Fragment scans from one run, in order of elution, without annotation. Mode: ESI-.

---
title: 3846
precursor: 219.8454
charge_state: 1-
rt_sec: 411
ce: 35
mass_to_charge: [48.0542,52.7856,56.4831,59.0134,80.7490,116.4884,129.8668,149.5671,149.5858,149.5937,149.6023,149.6115,149.6215,149.6312,149.6405,149.6487,149.6577,149.6663,178.2940]
rel: [109,136,140,741,135,136,261,149,172,222,457,759,999,694,375,186,198,135,211]

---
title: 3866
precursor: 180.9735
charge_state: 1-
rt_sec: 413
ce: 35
mass_to_charge: [44.9977,49.0035,66.9986,68.9953,90.9038,92.9195,92.9933,112.9850,136.9829]
rel: [999,273,23,100,50,184,403,51,156]

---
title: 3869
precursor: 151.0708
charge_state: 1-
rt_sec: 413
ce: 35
mass_to_charge: [41.0381,44.9978,67.0684,86.0508,86.8978,88.0665,106.0770,107.0499,151.0700]
rel: [30,60,27,353,32,999,653,33,88]

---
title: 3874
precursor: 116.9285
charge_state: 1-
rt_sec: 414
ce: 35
mass_to_charge: [73.0290,99.9252,116.9279]
rel: [70,999,576]

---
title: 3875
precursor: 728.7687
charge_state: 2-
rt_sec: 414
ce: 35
mass_to_charge: [96.9691,127.0505,128.0345,166.0615,167.0454,178.2973,184.0719,185.0560,241.0930,287.1352,398.1668,577.7400,586.7444,617.7356,618.2375,626.7401,627.2435,635.7359,670.7728,671.2734,679.7775,680.2792,719.7608,720.2623,728.7659,747.3674,827.3562,828.3579]
rel: [39,24,18,33,24,84,106,24,31,23,96,23,28,37,20,37,32,19,91,52,201,192,99,125,999,28,100,37]

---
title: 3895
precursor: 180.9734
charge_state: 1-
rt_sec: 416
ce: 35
mass_to_charge: [44.9977,49.0035,66.9986,68.9953,90.9039,92.9194,92.9932,112.9850,136.9829]
rel: [999,272,24,94,41,173,415,48,187]

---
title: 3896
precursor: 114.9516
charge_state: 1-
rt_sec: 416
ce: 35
mass_to_charge: [41.9982,44.9977,47.0020,56.9146,58.9498,66.9986,68.9953,71.0133,91.0900,97.9307,114.9510]
rel: [99,311,293,65,73,156,455,139,84,999,671]

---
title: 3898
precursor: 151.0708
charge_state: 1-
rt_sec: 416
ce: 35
mass_to_charge: [44.9978,54.9986,60.9557,86.0508,88.0665,94.9568,106.0245,106.0769,121.9791,122.9515,151.0700]
rel: [55,48,30,329,999,37,30,712,36,36,148]

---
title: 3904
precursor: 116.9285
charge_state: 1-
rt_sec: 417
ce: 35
mass_to_charge: [73.0290,99.9252,116.9279]
rel: [66,999,619]

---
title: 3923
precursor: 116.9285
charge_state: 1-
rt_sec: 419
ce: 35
mass_to_charge: [43.9896,47.9494,57.0470,71.0499,73.0291,88.1068,89.0699,100.9254]
rel: [30,32,30,38,99,30,27,999]

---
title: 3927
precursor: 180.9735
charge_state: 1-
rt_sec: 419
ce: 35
mass_to_charge: [44.9977,49.0035,66.9986,68.9953,90.9038,92.9194,92.9932,94.9934,112.9849,136.9829]
rel: [999,233,30,115,22,176,448,25,42,159]

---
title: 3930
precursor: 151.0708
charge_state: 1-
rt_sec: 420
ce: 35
mass_to_charge: [63.0779,86.0508,88.0665,88.9834,106.0769,151.0699]
rel: [35,367,999,35,770,141]

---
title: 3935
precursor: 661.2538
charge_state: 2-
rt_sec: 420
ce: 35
mass_to_charge: [96.0088,104.0350,127.0509,128.0349,137.0716,166.0618,167.0457,172.0764,178.2974,181.0613,184.0722,194.0929,265.1298,283.1401,284.1429,331.1407,397.1831,479.1926,504.2236,536.2141,566.2238,609.2270,617.7363,643.2421,652.2466,652.7460,661.2516,907.3069]
rel: [14,20,43,36,35,31,55,14,39,13,85,20,187,291,14,13,119,19,26,71,30,37,16,17,219,81,999,22]

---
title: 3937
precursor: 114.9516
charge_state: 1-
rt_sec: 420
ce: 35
mass_to_charge: [41.9981,44.9977,47.0020,48.9491,52.9720,66.9985,68.9953,71.0135,97.9308,100.0092,110.9380,114.9510]
rel: [125,268,241,67,87,215,492,106,999,68,74,586]

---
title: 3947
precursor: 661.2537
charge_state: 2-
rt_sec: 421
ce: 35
mass_to_charge: [96.0088,104.0350,127.0509,128.0349,137.0717,166.0618,167.0458,172.0763,184.0723,265.1298,266.1330,283.1401,284.1432,397.1831,398.1859,504.2238,505.2267,536.2135,537.2164,566.2240,567.2271,609.2286,610.2294,643.7426,652.7481,653.2479,653.7475,662.7552]
rel: [75,94,174,149,135,112,209,61,325,706,196,999,291,372,164,73,69,171,162,81,73,114,65,85,803,395,83,248]

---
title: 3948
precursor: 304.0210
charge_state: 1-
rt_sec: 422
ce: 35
mass_to_charge: [68.0250,68.9955,96.9595,101.9404,102.9483,145.9300,174.9550,304.0202]
rel: [35,20,999,193,20,86,22,32]

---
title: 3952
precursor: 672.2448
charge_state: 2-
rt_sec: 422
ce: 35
mass_to_charge: [96.0087,113.0352,127.0509,137.0716,167.0457,178.2906,178.3008,184.0721,194.0929,206.0542,265.1297,283.1400,284.1431,335.0964,373.1153,397.1830,450.1229,501.1740,558.1953,588.2057,609.2259,663.2374,663.7375,672.2421,687.2371,802.2623,832.2738,929.2892]
rel: [19,19,36,45,43,18,28,55,17,20,256,351,26,30,18,129,22,34,90,44,30,207,90,999,19,28,22,24]

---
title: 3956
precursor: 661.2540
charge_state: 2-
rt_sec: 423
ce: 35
mass_to_charge: [96.0087,104.0349,127.0508,128.0348,137.0714,166.0616,167.0456,178.2944,184.0721,185.0754,265.1295,266.1327,283.1399,284.1431,285.1456,397.1829,398.1856,399.1880,505.2261,536.2126,537.2158,538.2194,567.2273,644.2437,653.2487,653.7487,662.7548,663.2556]
rel: [47,60,97,111,100,74,143,145,189,41,398,167,553,250,73,213,171,45,55,87,116,64,68,46,539,239,999,99]

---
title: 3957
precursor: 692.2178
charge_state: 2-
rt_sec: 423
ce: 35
mass_to_charge: [127.0509,137.0717,167.0456,178.2978,184.0721,265.1298,283.1401,284.1435,397.1828,423.0893,548.1416,566.2241,592.1296,610.1398,635.1317,653.1426,656.1961,664.7013,665.1990,665.7003,673.7076,674.2043,674.7053,682.7103,683.2096,683.7112,692.2155,915.2061]
rel: [79,74,56,195,69,463,659,91,273,50,51,119,54,97,85,48,67,57,509,360,176,999,689,63,374,274,104,49]

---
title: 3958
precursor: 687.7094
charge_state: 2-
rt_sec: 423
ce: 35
mass_to_charge: [127.0508,128.0349,137.0714,166.0617,167.0454,172.0762,178.2944,184.0718,265.1293,266.1325,283.1397,337.0584,349.0220,380.1568,397.1826,434.0746,446.1040,466.1245,504.2242,644.6936,647.7002,648.2029,656.7069,657.2084,657.7083,678.7026,679.2029,687.7075]
rel: [28,17,34,24,26,27,125,44,175,19,252,20,15,34,77,18,16,50,55,25,26,18,396,218,26,93,67,999]

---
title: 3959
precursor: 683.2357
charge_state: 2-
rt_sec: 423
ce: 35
mass_to_charge: [127.0512,137.0717,149.5986,149.6075,149.6170,149.6272,149.6370,149.6462,149.6543,167.0346,167.0453,184.0724,246.9916,265.1302,283.1409,284.1443,373.1164,393.1095,397.1844,512.2109,558.1989,588.2105,673.2345,673.7327,674.2233,683.2369,854.2585,951.2841]
rel: [39,39,28,74,109,93,56,35,26,37,24,35,80,221,302,35,35,26,98,32,43,46,110,48,65,999,25,31]

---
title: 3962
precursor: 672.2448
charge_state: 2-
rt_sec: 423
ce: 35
mass_to_charge: [96.0086,127.0508,137.0714,167.0455,172.0763,178.2945,178.3045,184.0721,206.0539,265.1297,266.1327,283.1400,284.1429,335.0966,397.1830,398.1861,450.1235,501.1766,534.1891,558.1950,559.1984,588.2065,589.2083,620.2225,657.7377,663.7388,664.2386,664.7411]
rel: [66,116,144,144,58,284,59,192,58,790,181,999,248,69,340,158,68,73,57,203,175,76,97,61,67,738,340,64]

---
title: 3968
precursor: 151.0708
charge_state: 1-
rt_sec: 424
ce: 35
mass_to_charge: [44.0211,44.9978,54.9985,81.0514,86.0508,88.0665,106.0770,151.0701]
rel: [27,42,29,25,342,999,583,71]

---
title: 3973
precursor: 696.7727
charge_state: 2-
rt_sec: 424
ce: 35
mass_to_charge: [127.0509,128.0348,137.0716,166.0617,167.0457,178.2955,184.0722,194.0929,265.1297,266.1330,283.1401,284.1433,313.1302,331.1404,397.1831,496.2192,550.2291,607.2511,608.2532,609.2260,637.2610,678.7601,681.7651,687.7649,688.2654,688.7598,696.7699,736.2919]
rel: [44,34,39,20,45,19,65,19,215,22,322,24,22,45,137,21,23,162,39,38,57,20,22,222,177,17,999,17]

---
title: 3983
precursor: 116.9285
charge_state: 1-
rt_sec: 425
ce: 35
mass_to_charge: [73.0290,99.9252,116.9279]
rel: [48,999,540]

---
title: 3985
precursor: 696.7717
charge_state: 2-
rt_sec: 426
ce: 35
mass_to_charge: [96.0089,127.0510,128.0350,137.0717,166.0619,167.0459,184.0724,194.0931,265.1300,266.1332,283.1404,284.1436,313.1306,331.1409,397.1834,398.1862,607.2518,608.2544,609.2269,637.2622,638.2650,673.2614,679.2621,682.2673,688.2672,688.7670,689.2678,698.2740]
rel: [63,158,111,134,69,160,215,62,679,187,999,292,66,136,396,177,329,322,61,107,126,74,81,72,809,421,135,556]

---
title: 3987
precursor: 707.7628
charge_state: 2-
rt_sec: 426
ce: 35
mass_to_charge: [96.0088,127.0509,137.0716,167.0457,184.0722,194.0928,265.1298,266.1329,283.1401,284.1433,297.0850,331.1406,380.1562,397.1830,444.1530,572.2111,607.2508,609.2261,629.2325,630.2344,659.2432,692.7557,698.7558,699.2563,707.7603,873.2996,903.3097,1000.3259]
rel: [20,32,43,41,43,21,238,20,351,32,45,19,19,142,37,36,32,24,116,36,29,20,179,164,999,23,19,21]

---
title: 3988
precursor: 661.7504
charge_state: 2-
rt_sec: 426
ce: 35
mass_to_charge: [96.0087,104.0349,127.0508,128.0348,137.0715,166.0616,167.0457,178.2961,184.0720,265.1295,266.1332,283.1399,284.1428,380.1563,397.1827,494.1994,504.2237,536.2134,566.2238,609.2251,643.7374,652.2457,652.7406,653.2405,661.7482,695.2620,793.2686,907.3069]
rel: [33,32,69,70,69,37,77,126,108,343,31,511,40,38,169,37,58,123,75,44,39,150,308,119,999,29,33,37]

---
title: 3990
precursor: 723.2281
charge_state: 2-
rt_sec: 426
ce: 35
mass_to_charge: [127.0508,137.0714,149.6110,149.6214,149.6313,167.0455,184.0720,265.1295,266.1325,283.1400,337.0593,380.1559,397.1828,434.0748,478.2078,607.2508,643.6998,644.2016,644.7012,661.1702,692.2272,692.7263,701.2300,701.7310,714.2203,714.7220,715.2141,723.2253]
rel: [35,32,21,29,19,26,41,170,17,280,19,19,96,33,30,18,33,38,28,43,20,20,93,77,95,119,19,999]

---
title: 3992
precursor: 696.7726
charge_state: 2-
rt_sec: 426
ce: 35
mass_to_charge: [127.0508,128.0348,137.0715,166.0617,167.0457,178.2932,184.0721,265.1297,266.1330,283.1400,284.1433,285.1450,331.1404,397.1830,398.1859,607.2510,608.2538,609.2560,637.2620,638.2623,639.2657,673.7610,679.7624,688.7673,689.2664,689.7666,698.2739,698.7755]
rel: [103,90,80,55,102,102,153,387,169,604,238,54,66,203,126,160,159,109,51,69,58,66,67,634,274,64,999,262]

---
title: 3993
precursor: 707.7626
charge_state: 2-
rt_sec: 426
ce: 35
mass_to_charge: [96.0087,127.0509,137.0715,167.0456,184.0722,194.0929,265.1298,266.1330,283.1401,284.1433,297.0851,397.1831,398.1859,444.1534,572.2115,573.2128,607.2515,609.2270,629.2322,630.2350,660.2465,693.2574,699.2573,699.7576,700.2550,709.2629,874.3035,904.3144]
rel: [83,102,151,133,117,70,706,198,999,260,136,373,142,85,83,64,63,60,233,251,62,73,816,484,165,752,75,60]

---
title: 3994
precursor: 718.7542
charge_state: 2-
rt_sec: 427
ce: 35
mass_to_charge: [127.0508,137.0715,167.0456,178.2995,184.0721,194.0930,265.1297,266.1329,283.1400,284.1428,297.0849,397.1828,398.1856,609.2252,629.2314,651.2137,691.7126,692.2131,700.2217,700.7175,701.2189,703.7439,708.7491,709.2474,709.7269,710.2291,718.7507,895.2798]
rel: [52,66,60,58,48,34,379,38,535,48,35,248,34,36,49,43,106,114,32,226,228,43,66,86,140,143,999,32]

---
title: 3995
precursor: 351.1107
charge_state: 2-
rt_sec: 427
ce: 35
mass_to_charge: [96.9598,112.9851,126.0554,130.0504,149.5834,149.6008,149.6102,149.6203,149.6304,149.6399,149.6481,170.9409,178.2966,206.9872,209.0023,213.1237,226.9929,229.0085,236.0714,246.9989,257.1140,261.0661,267.0054,278.0690,279.0765,280.0798,351.1104,445.1075]
rel: [74,64,134,153,40,71,131,177,128,70,40,38,45,45,44,350,64,62,40,45,53,44,36,117,999,72,193,233]

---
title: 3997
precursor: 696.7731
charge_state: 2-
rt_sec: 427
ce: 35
mass_to_charge: [128.0347,137.0713,167.0454,168.8011,178.2903,178.3004,184.0718,220.1096,265.1295,266.1329,267.1344,283.1398,284.1423,285.1453,304.6294,304.7781,397.1833,398.1868,414.7793,449.8951,608.2549,609.2582,674.2576,689.2672,689.7698,698.2731,698.7742,699.2759]
rel: [30,37,34,21,86,155,44,22,122,56,32,186,85,34,20,29,60,38,27,21,67,34,23,162,56,999,277,52]

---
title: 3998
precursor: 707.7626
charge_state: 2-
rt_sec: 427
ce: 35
mass_to_charge: [127.0509,137.0716,167.0455,178.2907,178.3008,184.0721,265.1297,266.1330,283.1400,284.1430,285.1446,297.0860,331.1405,397.1830,398.1855,445.1559,572.2101,573.2119,629.2309,630.2346,631.2346,659.2446,693.7558,699.7569,700.2557,700.7528,709.7623,904.3157]
rel: [146,141,129,137,202,133,657,236,999,351,63,68,70,287,191,87,62,58,136,180,80,70,104,964,294,117,412,60]

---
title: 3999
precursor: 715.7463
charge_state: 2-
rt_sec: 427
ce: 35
mass_to_charge: [127.0506,137.0713,145.0612,167.0458,178.2963,184.0716,265.1292,283.1396,284.1432,397.1825,512.2076,607.2495,637.2618,645.1979,646.2008,688.2641,696.7681,697.2715,697.7742,700.7335,706.7396,707.2411,715.7438,774.2378,775.2402,889.2705,919.2733,942.0936]
rel: [47,46,31,38,229,59,310,389,46,190,48,66,28,103,27,36,75,205,65,31,120,101,999,40,27,33,28,34]

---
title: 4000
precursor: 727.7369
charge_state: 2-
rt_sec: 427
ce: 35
mass_to_charge: [127.0507,137.0713,178.2943,184.0721,265.1294,266.1335,283.1399,284.1431,397.1828,633.1549,681.1769,691.7118,692.2144,696.7711,700.2204,700.7175,701.2184,708.2619,709.2179,709.7231,710.2234,712.2318,718.7270,719.2247,727.7338,774.1996,1004.2582,1005.2507]
rel: [98,127,790,93,758,85,999,123,500,76,95,404,233,79,130,966,805,65,72,520,695,88,76,186,202,76,68,66]

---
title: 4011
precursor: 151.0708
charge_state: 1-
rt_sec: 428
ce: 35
mass_to_charge: [86.0508,88.0665,102.9995,106.0770,151.0701]
rel: [419,999,35,641,107]

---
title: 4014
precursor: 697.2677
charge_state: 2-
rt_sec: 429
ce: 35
mass_to_charge: [96.0089,127.0510,128.0350,137.0717,167.0459,184.0724,265.1300,266.1331,283.1404,284.1438,331.1408,380.1566,397.1834,496.2194,550.2297,607.2516,608.2538,637.2620,638.2648,679.2534,679.7535,687.7658,688.2586,688.7596,697.2641,766.3037,864.3036,978.3458]
rel: [39,55,36,52,57,62,283,26,411,36,46,55,76,23,24,155,39,81,26,52,37,55,342,251,999,24,22,36]

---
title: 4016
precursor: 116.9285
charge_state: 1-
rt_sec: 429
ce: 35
mass_to_charge: [73.0290,99.9252,116.9279]
rel: [57,999,584]

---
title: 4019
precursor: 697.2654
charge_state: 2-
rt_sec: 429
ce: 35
mass_to_charge: [96.0087,114.0193,127.0508,128.0348,137.0715,167.0457,178.2960,184.0722,211.0351,265.1296,266.1328,283.1400,284.1432,331.1405,380.1562,381.1588,397.1828,607.2506,608.2531,637.2615,638.2640,679.7531,680.2552,688.7583,689.2596,689.7605,698.7658,979.3486]
rel: [111,53,141,115,144,145,128,119,55,634,190,949,277,92,121,63,111,213,228,106,114,150,97,999,527,143,433,82]

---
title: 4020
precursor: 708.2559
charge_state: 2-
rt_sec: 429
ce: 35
mass_to_charge: [96.0087,127.0508,137.0715,167.0456,178.2952,184.0721,265.1296,266.1328,283.1400,284.1432,297.0851,305.1227,380.1561,397.1829,420.1492,444.1531,572.2105,607.2489,629.2319,630.2349,659.2423,698.7551,699.2474,699.7490,708.2538,903.3116,1000.3267,1001.3268]
rel: [33,44,53,42,67,26,239,29,354,35,39,22,68,59,23,30,40,36,107,27,30,26,243,190,999,25,31,22]

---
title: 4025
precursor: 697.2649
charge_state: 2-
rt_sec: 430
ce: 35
mass_to_charge: [96.0086,127.0505,128.0347,137.0714,167.0458,178.2900,178.3000,184.0719,211.0350,265.1294,266.1327,267.1352,283.1396,284.1429,332.1431,380.1578,607.2528,608.2555,609.2544,638.2648,639.2662,680.2556,689.2596,689.7613,690.2649,698.7666,699.2678,1125.6936]
rel: [74,137,102,103,112,171,415,67,75,629,256,62,678,370,62,79,198,235,79,83,83,113,999,197,99,855,237,71]

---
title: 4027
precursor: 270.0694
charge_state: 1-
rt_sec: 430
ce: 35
mass_to_charge: [54.9792,99.0083,126.0683,181.0955]
rel: [532,999,609,634]

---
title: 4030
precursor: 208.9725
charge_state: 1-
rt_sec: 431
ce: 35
mass_to_charge: [44.9977,68.9954,79.9570,89.0027,92.9952,104.9952,109.0088,125.0012,129.0150,208.9714]
rel: [72,27,22,34,127,108,31,29,999,31]

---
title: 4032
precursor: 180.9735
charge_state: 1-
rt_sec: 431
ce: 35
mass_to_charge: [44.9977,49.0035,66.9986,67.0185,68.9953,90.9039,92.9193,92.9932,94.9934,104.9953,112.9849,136.9827]
rel: [999,285,32,28,181,34,177,480,33,24,41,215]

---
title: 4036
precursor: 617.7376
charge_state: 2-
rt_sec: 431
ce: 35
mass_to_charge: [96.0087,113.0351,127.0508,128.0348,137.0715,164.0711,166.0616,167.0456,178.2970,184.0721,185.0559,194.0928,238.0826,265.1295,283.1399,397.1827,435.2024,479.1917,494.1987,590.2239,599.7251,608.2341,608.7299,609.2281,617.7349,706.2354,723.2599,820.2763]
rel: [19,20,71,66,41,62,34,51,29,75,16,21,18,250,335,140,19,148,16,18,18,41,211,95,999,16,37,36]

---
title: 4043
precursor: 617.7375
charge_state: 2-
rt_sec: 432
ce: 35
mass_to_charge: [96.0088,113.0353,127.0510,128.0350,137.0717,164.0713,166.0618,167.0458,184.0723,185.0563,194.0930,238.0829,265.1299,266.1331,283.1403,284.1436,397.1832,398.1860,479.1927,480.1956,600.2275,608.2349,609.2325,609.7329,610.2310,619.2399,724.2641,821.2801]
rel: [69,59,229,202,155,212,122,163,263,65,78,91,731,213,934,285,339,158,307,260,73,62,999,414,99,164,86,84]

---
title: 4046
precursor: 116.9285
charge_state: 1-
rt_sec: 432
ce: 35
mass_to_charge: [73.0290,99.9252,116.9279]
rel: [61,999,577]

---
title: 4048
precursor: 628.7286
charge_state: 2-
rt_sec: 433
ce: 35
mass_to_charge: [96.0088,113.0352,127.0508,137.0716,164.0711,166.0617,167.0457,184.0722,194.0929,206.0541,265.1298,283.1401,335.0967,380.1561,397.1831,444.1534,479.1927,501.1743,502.1778,519.1847,609.2270,619.7217,620.2212,628.7264,648.2272,728.2192,745.2432,842.2594]
rel: [16,17,38,41,15,16,37,33,16,25,215,275,13,14,110,38,18,157,15,21,16,226,73,999,24,17,69,37]

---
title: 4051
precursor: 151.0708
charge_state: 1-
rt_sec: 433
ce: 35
mass_to_charge: [43.9756,54.9986,82.9933,86.0508,88.0665,90.9985,96.9479,102.9996,106.0769,151.0700]
rel: [32,47,36,462,999,37,33,32,799,98]

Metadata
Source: Homo sapiens
Mass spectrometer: Thermo Orbitrap Fusion Lumos Tribrid
Run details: method: reversed-phase negative; material: bone marrow serum; time: day 28 after CAR T infusion; treatment: CD19 CAR T cell therapy; clinical group: leukemia, short-term responder to CD19 CAR T therapy; outcome: Short term responders
Data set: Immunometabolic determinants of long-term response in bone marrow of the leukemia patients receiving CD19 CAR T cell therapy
